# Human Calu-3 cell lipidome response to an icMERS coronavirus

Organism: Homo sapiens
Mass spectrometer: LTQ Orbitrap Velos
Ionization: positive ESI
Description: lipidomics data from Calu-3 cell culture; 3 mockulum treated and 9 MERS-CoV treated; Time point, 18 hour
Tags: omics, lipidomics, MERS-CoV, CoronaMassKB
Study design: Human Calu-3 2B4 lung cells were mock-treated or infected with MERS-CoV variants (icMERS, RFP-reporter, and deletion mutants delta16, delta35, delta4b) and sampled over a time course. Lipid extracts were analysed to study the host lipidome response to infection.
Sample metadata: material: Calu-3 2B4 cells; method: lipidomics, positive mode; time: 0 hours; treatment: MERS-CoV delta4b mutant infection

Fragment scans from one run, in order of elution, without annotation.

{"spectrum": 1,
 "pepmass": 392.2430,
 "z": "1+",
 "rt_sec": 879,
 "peakList": [[223.135,25],[224.204,28],[289.244,38],[290.230,22],[306.301,295],[307.263,1000],[308.231,390],[309.225,40],[363.330,58],[364.333,16],[373.334,15],[374.359,55]]}

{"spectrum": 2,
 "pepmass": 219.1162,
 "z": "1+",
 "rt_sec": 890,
 "peakList": [[91.069,1000],[95.116,63],[102.994,32],[121.089,80],[123.126,89],[131.038,155],[135.131,218],[141.020,659],[145.097,66],[149.149,366],[156.090,24],[156.997,89],[159.032,285],[161.126,84],[173.226,24],[175.126,42],[177.200,444],[178.056,236],[178.864,13],[183.219,24],[190.158,43],[191.164,401],[201.162,511],[202.049,20]]}

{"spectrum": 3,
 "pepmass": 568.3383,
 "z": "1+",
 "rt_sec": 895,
 "peakList": [[184.019,1000],[185.075,14],[255.283,12],[463.319,21],[481.347,121],[482.521,15],[508.229,16],[510.416,12],[523.314,11],[538.165,11],[549.726,27],[550.434,821],[551.534,29]]}

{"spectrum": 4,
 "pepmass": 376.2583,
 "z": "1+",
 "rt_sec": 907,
 "peakList": [[180.098,64],[181.189,33],[209.152,128],[211.164,26],[212.095,36],[219.025,35],[221.063,39],[233.165,72],[241.117,31],[250.134,27],[256.289,95],[257.142,27],[270.259,64],[275.304,39],[292.203,38],[293.239,861],[294.206,105],[299.192,48],[302.144,562],[303.247,31],[304.107,27],[316.107,70],[320.288,110],[330.719,56],[340.419,80],[348.293,43],[358.241,1000],[359.284,349]]}

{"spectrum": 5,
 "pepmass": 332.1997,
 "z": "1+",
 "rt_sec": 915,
 "peakList": [[119.118,72],[149.077,77],[150.145,91],[190.233,61],[209.095,176],[210.170,75],[216.142,90],[219.100,130],[247.093,69],[248.180,163],[253.112,107],[254.112,149],[261.216,66],[272.093,57],[273.308,71],[275.192,74],[285.332,89],[286.351,75],[288.188,99],[289.023,127],[290.224,240],[296.297,72],[297.168,347],[304.063,203],[309.339,55],[313.365,327],[314.247,1000],[315.245,534]]}

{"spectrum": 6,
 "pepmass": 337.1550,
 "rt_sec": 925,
 "peakList": [[109.114,53],[123.081,73],[125.030,31],[135.042,59],[149.078,50],[151.107,45],[153.071,40],[161.035,41],[165.120,31],[189.122,29],[191.164,56],[193.143,90],[197.118,36],[199.088,32],[211.138,32],[212.909,28],[219.223,33],[235.220,27],[249.220,64],[253.279,33],[265.247,51],[277.186,62],[279.260,49],[281.097,370],[291.293,48],[295.250,88],[301.271,114],[319.244,1000]]}

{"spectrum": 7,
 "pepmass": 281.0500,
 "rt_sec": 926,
 "peakList": [[83.040,25],[95.106,37],[111.077,32],[121.136,40],[123.112,73],[135.051,31],[137.109,37],[141.025,35],[147.106,23],[151.156,36],[155.107,36],[161.080,53],[163.066,27],[167.130,36],[169.202,40],[179.230,32],[193.205,28],[207.099,37],[211.201,40],[221.252,59],[223.246,134],[225.229,46],[235.256,124],[239.171,22],[245.184,400],[262.226,110],[263.194,1000],[264.257,50]]}

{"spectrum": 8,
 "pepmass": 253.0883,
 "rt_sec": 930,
 "peakList": [[69.095,34],[81.093,37],[95.045,41],[109.081,60],[111.137,41],[123.131,89],[125.120,43],[127.167,47],[137.130,82],[138.175,51],[139.184,37],[141.122,72],[149.145,41],[151.188,212],[153.170,47],[165.194,109],[168.979,86],[177.129,65],[179.218,61],[183.180,65],[193.147,268],[195.149,214],[196.235,116],[197.148,84],[207.218,190],[211.066,227],[235.178,1000],[236.100,67]]}

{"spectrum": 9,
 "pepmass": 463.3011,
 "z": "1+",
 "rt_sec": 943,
 "peakList": [[128.896,29],[128.953,61],[164.921,42],[202.076,29],[216.208,29],[282.279,111],[283.282,141],[303.181,474],[324.301,31],[345.835,33],[375.252,242],[376.255,40],[405.247,135],[463.302,1000]]}

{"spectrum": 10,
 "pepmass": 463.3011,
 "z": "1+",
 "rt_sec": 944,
 "peakList": [[164.914,13],[279.242,13],[282.303,19],[335.415,11],[362.419,14],[375.451,11],[376.375,41],[403.324,81],[405.331,1000],[407.179,24],[416.662,13],[417.385,12],[426.834,20],[427.484,20],[444.483,78],[445.408,376],[446.282,149],[454.956,139]]}

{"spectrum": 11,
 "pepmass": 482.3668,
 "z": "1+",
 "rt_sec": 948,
 "peakList": [[184.025,22],[227.170,206],[463.526,11],[465.402,1000]]}

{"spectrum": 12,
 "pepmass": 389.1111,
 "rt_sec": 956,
 "peakList": [[122.849,252],[128.067,253],[128.953,663],[149.059,416],[228.830,334],[255.233,372],[269.246,466],[269.822,352],[371.296,1000]]}

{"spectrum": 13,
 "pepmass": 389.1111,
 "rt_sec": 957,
 "peakList": [[105.036,38],[123.083,86],[133.102,37],[149.136,47],[151.085,47],[203.219,57],[207.212,64],[217.074,77],[223.211,48],[249.110,46],[255.154,97],[261.265,40],[267.217,78],[269.301,139],[275.256,74],[277.294,76],[305.093,47],[329.366,129],[331.224,70],[333.266,143],[343.290,64],[345.268,46],[347.356,66],[353.353,38],[361.354,82],[371.330,1000],[372.365,241],[380.787,53]]}

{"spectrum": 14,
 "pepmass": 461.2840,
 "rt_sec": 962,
 "peakList": [[85.003,48],[217.208,53],[255.106,50],[307.223,69],[321.290,170],[323.104,47],[329.352,57],[333.112,58],[339.300,184],[341.387,108],[343.390,62],[363.139,44],[376.087,54],[385.263,41],[387.206,131],[400.350,68],[401.367,114],[402.225,50],[403.333,121],[405.316,159],[417.370,82],[419.038,80],[429.449,69],[443.324,1000],[444.345,244],[445.484,71],[446.341,39],[452.761,52]]}

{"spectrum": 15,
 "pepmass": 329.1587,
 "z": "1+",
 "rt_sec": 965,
 "peakList": [[98.984,1000],[128.953,113],[149.060,158],[174.992,172],[179.070,145],[186.910,51],[187.112,952],[195.036,153],[209.096,313],[226.885,154],[227.143,63],[255.121,80],[259.795,49],[268.263,264],[269.190,229],[296.257,67],[310.311,105]]}

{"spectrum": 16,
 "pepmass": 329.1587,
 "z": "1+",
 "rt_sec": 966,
 "peakList": [[157.019,135],[175.008,68],[177.157,74],[183.086,58],[187.127,465],[203.150,79],[205.176,42],[206.235,70],[207.150,179],[209.198,139],[213.086,293],[217.085,328],[227.158,57],[247.182,43],[251.108,223],[253.117,311],[255.236,78],[259.194,137],[268.332,136],[269.189,406],[271.325,48],[273.103,1000],[283.239,48],[287.152,37],[293.327,52],[296.302,34],[311.270,397],[312.325,109]]}

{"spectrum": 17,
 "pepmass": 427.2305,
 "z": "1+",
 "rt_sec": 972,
 "peakList": [[111.017,91],[128.984,174],[185.033,205],[269.208,1000],[271.132,223],[287.185,223],[297.106,135],[307.155,68],[312.283,63],[313.202,286],[315.209,204],[327.140,264],[328.299,65],[340.257,235],[341.350,61],[345.321,61],[353.306,60],[354.233,196],[366.305,198],[367.299,186],[368.361,61],[369.312,87],[370.407,69],[371.156,505],[391.378,96],[396.003,86],[409.293,517],[418.311,64]]}

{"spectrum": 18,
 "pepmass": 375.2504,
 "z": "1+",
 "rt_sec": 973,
 "peakList": [[128.954,40],[149.060,27],[190.111,11],[207.136,26],[232.119,11],[234.124,9],[239.237,20],[255.230,11],[259.145,37],[270.242,14],[274.168,71],[291.194,943],[292.178,15],[317.174,17],[318.181,76],[331.239,11],[332.233,28],[360.229,10],[375.252,1000]]}

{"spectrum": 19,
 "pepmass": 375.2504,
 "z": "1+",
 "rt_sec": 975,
 "peakList": [[123.148,25],[191.014,31],[217.153,70],[232.169,29],[237.154,24],[239.277,33],[255.304,78],[256.227,26],[259.100,322],[273.172,23],[274.135,805],[275.141,30],[291.158,1000],[292.212,59],[293.287,249],[301.233,35],[302.313,98],[312.302,24],[315.141,59],[317.248,227],[318.173,222],[319.204,28],[331.394,66],[333.111,58],[339.351,22],[357.167,291],[358.262,156],[375.250,40]]}

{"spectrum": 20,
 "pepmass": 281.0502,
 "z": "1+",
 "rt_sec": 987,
 "peakList": [[95.108,30],[111.078,23],[121.142,31],[123.005,41],[135.003,22],[137.121,45],[139.140,34],[149.147,43],[151.114,25],[155.057,21],[163.109,32],[165.046,37],[167.199,23],[169.180,33],[197.171,23],[205.173,22],[207.079,46],[217.184,29],[221.260,50],[223.125,122],[225.101,32],[235.270,123],[239.162,70],[245.223,242],[246.224,41],[262.226,29],[263.216,1000],[264.261,61]]}

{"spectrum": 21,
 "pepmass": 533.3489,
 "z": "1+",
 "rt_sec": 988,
 "peakList": [[122.998,14],[177.002,32],[194.922,1000],[269.151,14],[274.244,17],[297.320,12],[339.337,65],[379.416,34],[409.457,38],[415.429,17],[434.510,14],[441.384,33],[443.231,12],[445.109,14],[449.129,11],[451.270,22],[457.455,10],[468.693,13],[473.411,47],[474.529,41],[475.359,32],[477.262,94],[496.703,25],[498.450,25],[507.212,21],[515.346,271],[516.447,152],[524.950,99]]}

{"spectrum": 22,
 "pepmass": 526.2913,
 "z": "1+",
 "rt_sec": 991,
 "peakList": [[227.191,11],[293.303,13],[311.274,37],[341.405,13],[385.310,430],[465.394,16],[483.418,32],[508.372,1000],[509.494,161]]}

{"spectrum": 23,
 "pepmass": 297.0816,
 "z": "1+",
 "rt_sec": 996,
 "peakList": [[109.127,20],[123.018,10],[137.107,36],[151.132,28],[177.209,10],[181.055,13],[191.201,20],[219.097,116],[233.218,11],[237.214,14],[239.157,14],[251.228,15],[253.060,14],[261.170,71],[279.205,318],[281.055,1000]]}

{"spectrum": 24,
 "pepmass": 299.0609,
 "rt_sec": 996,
 "peakList": [[94.859,32],[95.085,35],[109.101,45],[135.081,31],[135.117,144],[149.060,74],[199.073,45],[203.108,33],[215.144,45],[241.163,32],[243.138,45],[253.195,64],[270.279,1000],[271.282,405],[281.191,56],[283.049,66]]}

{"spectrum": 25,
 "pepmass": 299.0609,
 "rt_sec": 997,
 "peakList": [[97.111,12],[109.103,31],[111.052,13],[125.043,30],[135.126,45],[149.114,16],[159.195,21],[167.168,13],[171.120,27],[179.152,14],[183.202,20],[185.206,12],[186.088,23],[199.135,96],[219.040,14],[221.209,38],[225.162,21],[239.177,78],[240.172,17],[243.275,52],[245.291,27],[253.231,137],[257.106,71],[263.229,208],[264.300,30],[270.320,588],[281.237,625],[282.996,1000]]}

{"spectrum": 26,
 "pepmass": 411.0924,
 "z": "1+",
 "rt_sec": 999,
 "peakList": [[205.142,30],[207.134,28],[217.085,93],[219.200,28],[235.217,36],[245.141,34],[253.237,72],[255.173,29],[256.269,278],[257.248,51],[289.282,54],[293.303,39],[295.251,32],[323.342,49],[351.351,121],[353.353,74],[354.375,304],[355.297,86],[365.279,47],[367.340,42],[369.017,61],[375.420,68],[392.350,1000],[393.347,823],[394.362,126],[395.362,122],[396.383,58],[402.719,56]]}

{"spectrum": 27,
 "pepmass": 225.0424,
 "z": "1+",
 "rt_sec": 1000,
 "peakList": [[81.115,27],[83.024,25],[105.060,79],[109.128,75],[111.108,76],[115.049,54],[121.048,37],[123.053,59],[125.095,50],[137.155,68],[149.025,31],[151.119,102],[164.095,37],[165.117,119],[167.058,61],[168.142,27],[169.047,62],[178.135,27],[179.171,93],[183.084,83],[183.930,46],[189.110,56],[197.170,25],[206.121,28],[207.118,1000],[208.109,89],[209.033,557],[211.023,103]]}

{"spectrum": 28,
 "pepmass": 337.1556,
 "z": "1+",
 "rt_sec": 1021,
 "peakList": [[91.054,23],[95.085,56],[97.052,15],[107.086,23],[109.101,43],[121.103,27],[123.117,55],[135.081,33],[135.118,24],[136.851,15],[137.133,20],[149.134,27],[181.784,18],[187.230,16],[234.757,18],[279.190,24],[281.172,19],[294.041,18],[301.254,19],[319.204,18],[319.260,40],[337.156,1000]]}

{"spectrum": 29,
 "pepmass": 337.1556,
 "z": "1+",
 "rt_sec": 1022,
 "peakList": [[101.017,193],[111.093,210],[123.153,306],[136.950,274],[149.068,427],[151.101,479],[153.183,335],[161.206,193],[165.156,190],[169.178,195],[179.222,354],[193.233,721],[209.187,235],[213.213,470],[218.157,315],[221.125,452],[235.256,375],[237.078,321],[245.166,296],[249.195,354],[263.257,701],[277.249,970],[279.257,705],[280.163,261],[283.271,328],[290.227,215],[301.341,1000],[309.314,299]]}

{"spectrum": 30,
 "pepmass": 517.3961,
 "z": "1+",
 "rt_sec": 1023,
 "peakList": [[98.096,12],[140.107,13],[362.267,22],[363.274,106],[364.280,27],[388.282,54],[390.296,20],[430.327,13],[431.337,1000],[444.345,26],[445.351,11],[461.334,78],[487.399,106],[517.397,879]]}

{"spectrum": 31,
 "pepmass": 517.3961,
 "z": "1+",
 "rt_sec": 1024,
 "peakList": [[360.426,12],[362.337,78],[363.365,60],[364.381,194],[390.299,38],[430.525,30],[431.405,1000],[432.236,14],[443.424,19],[445.696,10],[457.384,15],[458.704,14],[459.456,14],[461.388,212],[487.463,349],[499.415,81],[500.490,61],[502.533,14]]}

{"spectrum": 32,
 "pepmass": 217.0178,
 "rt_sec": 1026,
 "peakList": [[95.049,32],[97.052,17],[98.080,27],[111.127,57],[114.105,35],[115.035,107],[118.986,88],[120.133,100],[129.011,364],[144.941,29],[147.117,160],[149.172,215],[155.115,687],[157.127,1000],[158.027,280],[159.078,159],[161.138,264],[173.114,735],[175.081,908],[176.058,587],[181.176,53],[188.931,59],[194.084,78],[199.072,780],[200.147,75]]}

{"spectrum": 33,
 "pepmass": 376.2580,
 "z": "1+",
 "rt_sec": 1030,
 "peakList": [[133.040,72],[156.018,62],[209.169,95],[245.161,91],[256.285,65],[270.296,54],[273.262,45],[275.206,57],[291.182,107],[293.264,669],[294.252,172],[299.284,77],[302.219,483],[303.210,101],[313.158,70],[316.169,77],[316.965,54],[318.311,171],[319.078,68],[320.273,127],[331.918,99],[334.202,57],[341.327,110],[354.295,84],[357.434,123],[358.288,1000],[359.282,631],[367.355,90]]}

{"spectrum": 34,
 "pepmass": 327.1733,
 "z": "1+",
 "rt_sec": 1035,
 "peakList": [[105.041,33],[122.971,19],[149.031,17],[169.096,25],[174.971,59],[181.098,23],[183.059,16],[205.061,54],[207.042,1000],[225.138,37],[239.211,17],[243.224,23],[249.137,70],[251.018,314],[253.314,16],[265.126,28],[267.229,68],[268.268,18],[269.205,26],[271.152,32],[283.206,22],[284.298,157],[285.201,92],[291.207,21],[292.346,37],[299.288,20],[309.208,317],[310.235,40]]}

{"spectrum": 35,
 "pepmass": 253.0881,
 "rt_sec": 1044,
 "peakList": [[59.073,68],[95.128,66],[97.075,55],[109.138,69],[111.048,80],[123.076,154],[125.125,33],[129.123,31],[137.059,151],[138.119,56],[141.085,60],[151.144,133],[153.084,37],[165.091,82],[169.046,99],[177.100,35],[179.229,91],[183.171,26],[193.119,177],[195.043,255],[196.200,61],[197.193,35],[207.223,211],[211.061,216],[217.169,174],[225.203,43],[235.177,1000],[236.188,61]]}

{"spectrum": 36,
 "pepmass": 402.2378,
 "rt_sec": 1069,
 "peakList": [[84.981,112],[124.108,17],[138.054,16],[219.184,23],[230.116,32],[234.143,28],[237.209,19],[239.269,38],[240.194,125],[267.273,17],[269.340,23],[283.316,121],[296.909,20],[302.236,16],[307.202,17],[311.351,18],[317.102,16],[318.154,236],[331.295,19],[341.356,236],[342.273,1000],[343.337,186],[344.199,25],[356.324,31],[383.442,111],[384.367,192],[385.237,138],[393.359,34]]}

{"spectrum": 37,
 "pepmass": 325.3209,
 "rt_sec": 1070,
 "peakList": [[99.067,33],[123.113,29],[125.086,24],[137.123,22],[138.034,26],[151.154,29],[181.177,85],[183.149,53],[193.182,26],[205.141,49],[207.103,30],[211.122,21],[213.162,24],[219.254,26],[223.254,27],[225.135,23],[247.229,34],[249.277,35],[251.313,35],[265.192,51],[267.271,83],[268.323,96],[269.271,40],[279.288,57],[289.214,104],[297.355,29],[307.272,1000],[308.346,107]]}

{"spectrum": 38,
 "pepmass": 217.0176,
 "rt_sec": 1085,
 "peakList": [[83.110,24],[87.048,17],[95.030,28],[111.104,89],[111.934,22],[114.120,23],[114.999,73],[121.087,77],[128.920,59],[133.087,27],[135.163,91],[139.058,16],[141.018,23],[145.093,55],[155.010,543],[156.010,24],[157.071,1000],[157.952,332],[159.172,78],[161.211,256],[171.943,46],[173.120,464],[175.084,302],[176.025,206],[180.188,26],[188.109,46],[189.117,58],[199.047,591]]}

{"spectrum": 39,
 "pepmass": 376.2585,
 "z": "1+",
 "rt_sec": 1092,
 "peakList": [[97.125,37],[165.145,29],[195.183,60],[204.217,34],[209.181,68],[222.275,32],[233.211,56],[246.229,35],[260.135,54],[279.248,47],[292.238,37],[293.235,511],[294.209,69],[302.224,251],[304.098,30],[316.219,42],[317.092,74],[318.286,40],[319.168,67],[320.367,105],[334.248,35],[340.363,35],[341.289,55],[342.257,29],[348.330,44],[358.374,1000],[359.338,176],[366.914,32]]}

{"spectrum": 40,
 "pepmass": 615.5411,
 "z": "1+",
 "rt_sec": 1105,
 "peakList": [[140.033,40],[348.334,21],[363.262,15],[364.300,49],[374.389,10],[390.375,17],[460.424,93],[461.470,25],[475.429,73],[476.452,308],[477.498,47],[486.484,14],[501.517,23],[502.466,231],[503.456,1000],[504.464,160],[513.319,14],[555.176,10],[557.405,45],[597.337,17],[598.419,49]]}

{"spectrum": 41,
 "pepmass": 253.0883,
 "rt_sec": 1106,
 "peakList": [[83.074,75],[95.089,63],[97.011,108],[109.132,117],[111.068,46],[123.114,121],[125.063,46],[127.138,44],[137.052,198],[140.989,122],[151.101,156],[153.145,40],[155.084,48],[167.133,28],[168.974,72],[177.170,26],[183.198,34],[189.223,36],[193.183,166],[195.066,363],[196.207,73],[197.148,76],[207.187,218],[211.053,260],[217.144,161],[235.204,1000],[236.086,53],[236.730,26]]}

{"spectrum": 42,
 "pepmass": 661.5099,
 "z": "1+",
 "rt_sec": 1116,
 "peakList": [[140.159,146],[265.208,164],[267.303,85],[335.289,86],[362.244,86],[448.420,81],[461.439,86],[474.407,400],[492.465,82],[500.533,80],[508.456,279],[514.332,85],[518.343,1000],[519.489,83],[522.541,669],[545.543,83],[548.471,123],[549.521,831],[558.122,186],[559.169,92],[575.457,79],[576.376,135],[587.531,105],[603.525,295],[614.693,97],[629.715,130],[643.494,256],[644.467,78]]}

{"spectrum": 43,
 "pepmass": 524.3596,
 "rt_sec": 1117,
 "peakList": [[104.107,29],[184.073,1000],[185.077,264],[186.078,181],[227.201,18],[506.350,38],[524.363,59]]}

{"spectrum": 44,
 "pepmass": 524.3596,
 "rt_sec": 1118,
 "peakList": [[124.918,19],[184.039,1000],[185.020,414],[186.035,265],[227.266,18],[339.349,47],[504.481,43],[505.473,31],[506.451,958],[507.510,17]]}

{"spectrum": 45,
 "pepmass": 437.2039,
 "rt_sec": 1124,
 "peakList": [[113.008,72],[125.098,39],[151.156,35],[167.108,33],[187.088,210],[205.127,30],[221.058,56],[289.116,52],[293.298,34],[303.253,36],[305.309,30],[315.349,37],[319.346,42],[321.317,79],[323.054,64],[353.329,52],[355.190,42],[375.429,29],[377.337,326],[379.379,154],[381.314,38],[392.450,59],[393.325,32],[394.293,58],[395.394,88],[401.418,176],[419.422,1000],[420.478,177]]}

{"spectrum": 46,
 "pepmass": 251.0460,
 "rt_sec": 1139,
 "peakList": [[81.088,44],[85.018,37],[95.120,53],[107.002,63],[109.124,46],[121.135,40],[123.031,121],[135.120,64],[137.084,136],[147.067,42],[149.059,106],[151.127,44],[153.034,42],[163.205,95],[165.141,81],[167.100,107],[174.988,186],[177.140,55],[191.147,139],[193.132,95],[195.087,105],[205.186,94],[207.114,74],[208.188,50],[209.185,108],[215.202,56],[233.157,1000],[234.107,64]]}

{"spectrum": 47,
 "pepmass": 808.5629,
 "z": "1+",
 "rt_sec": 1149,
 "peakList": [[184.054,354],[282.345,189],[518.462,270],[519.321,331],[528.256,231],[544.328,331],[576.544,237],[607.608,204],[609.642,393],[614.737,287],[628.235,250],[690.370,176],[704.926,373],[706.169,373],[711.955,189],[716.542,177],[721.682,328],[723.261,472],[724.377,527],[727.315,194],[748.529,174],[749.572,925],[750.418,177],[762.870,296],[764.661,414],[772.548,322],[790.639,1000],[791.555,479]]}

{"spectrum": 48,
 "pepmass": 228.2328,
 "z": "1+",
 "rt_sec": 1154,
 "peakList": [[80.984,79],[88.113,84],[95.115,36],[109.127,35],[113.047,69],[128.062,620],[130.134,68],[132.886,126],[135.180,84],[144.183,84],[147.191,62],[149.926,65],[164.030,84],[168.046,413],[171.140,63],[174.088,91],[175.129,141],[182.189,117],[183.168,95],[184.971,169],[186.080,85],[186.944,51],[192.172,152],[193.036,49],[197.099,48],[209.118,31],[210.125,1000],[211.168,600]]}

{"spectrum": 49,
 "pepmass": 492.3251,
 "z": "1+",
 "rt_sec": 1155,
 "peakList": [[100.852,285],[104.107,1000],[128.954,529],[153.152,272],[184.073,591],[219.174,843],[229.147,294],[232.093,232],[232.105,244],[249.980,298],[279.108,296],[300.714,258],[351.286,354],[363.171,622],[431.184,401],[439.151,329]]}

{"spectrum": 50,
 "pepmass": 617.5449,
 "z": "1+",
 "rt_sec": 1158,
 "peakList": [[140.048,40],[141.102,25],[364.367,27],[365.381,26],[390.341,15],[391.400,14],[461.473,79],[463.560,48],[475.441,23],[476.442,134],[477.472,238],[478.471,132],[479.567,13],[498.345,30],[502.502,75],[503.477,537],[504.462,1000],[505.476,456],[506.490,30],[515.172,16],[519.376,24],[544.610,18],[545.684,15],[559.641,16],[599.434,27],[600.580,20],[601.574,51],[602.630,25]]}

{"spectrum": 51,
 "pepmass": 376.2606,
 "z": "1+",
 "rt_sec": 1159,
 "peakList": [[95.101,70],[123.129,81],[128.902,72],[150.003,49],[163.008,45],[167.168,55],[170.042,96],[187.177,56],[209.181,222],[222.219,68],[235.159,46],[236.267,61],[244.197,50],[247.169,50],[254.962,53],[271.275,54],[293.172,831],[293.936,102],[302.248,344],[316.195,63],[317.203,56],[318.315,53],[335.042,59],[347.658,57],[348.393,116],[353.285,58],[358.330,1000],[359.277,306]]}
